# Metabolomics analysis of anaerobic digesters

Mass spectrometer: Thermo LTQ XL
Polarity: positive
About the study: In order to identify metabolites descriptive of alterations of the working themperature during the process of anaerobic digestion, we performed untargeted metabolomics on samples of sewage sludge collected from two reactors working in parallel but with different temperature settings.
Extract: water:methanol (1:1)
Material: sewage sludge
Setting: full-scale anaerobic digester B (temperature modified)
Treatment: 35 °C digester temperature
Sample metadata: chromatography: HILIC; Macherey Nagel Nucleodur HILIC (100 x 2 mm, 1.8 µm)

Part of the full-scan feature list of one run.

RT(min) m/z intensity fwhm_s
8.90 166.113 1.2e4 13
8.90 564.355 1.1e4 7
8.90 598.797 9.4e3 13
8.90 184.045 8.8e3 7
8.91 609.844 3.4e4 16
8.91 578.370 1.6e4 13
8.91 620.309 1.5e4 20
8.91 60.349 9.4e3 45
8.91 66.150 9.2e3 25
8.93 541.337 3.7e4 20
8.93 60.055 3.6e4 8
8.93 596.329 1.5e4 22
8.93 554.345 1.4e4 15
8.93 256.964 1.2e4 29
8.93 83.060 9.7e3 12
8.94 114.091 2.0e4 13
8.94 286.127 1.6e4 7
8.96 164.107 6.3e4 14
8.96 86.096 5.0e4 19
8.96 563.350 3.9e4 21
8.96 610.345 2.1e4 20
8.96 150.094 9.2e3 5
8.97 286.106 4.2e4 14
8.97 573.815 2.2e4 20
8.97 286.098 1.9e4 48
8.97 373.244 1.3e4 24
8.97 214.084 1.1e4 4
8.97 96.921 1.1e4 18
8.97 158.985 1.0e4 25
8.97 656.348 9.4e3 6
8.97 612.822 9.1e3 9
8.97 129.102 8.9e3 21
8.99 599.881 3.9e4 20
8.99 595.828 2.6e4 11
9.00 268.099 1.3e4 7
9.02 123.091 2.9e5 10
9.02 326.066 2.3e4 27
9.03 286.107 5.4e4 28
9.03 632.860 1.5e4 10
9.03 610.848 1.2e4 7
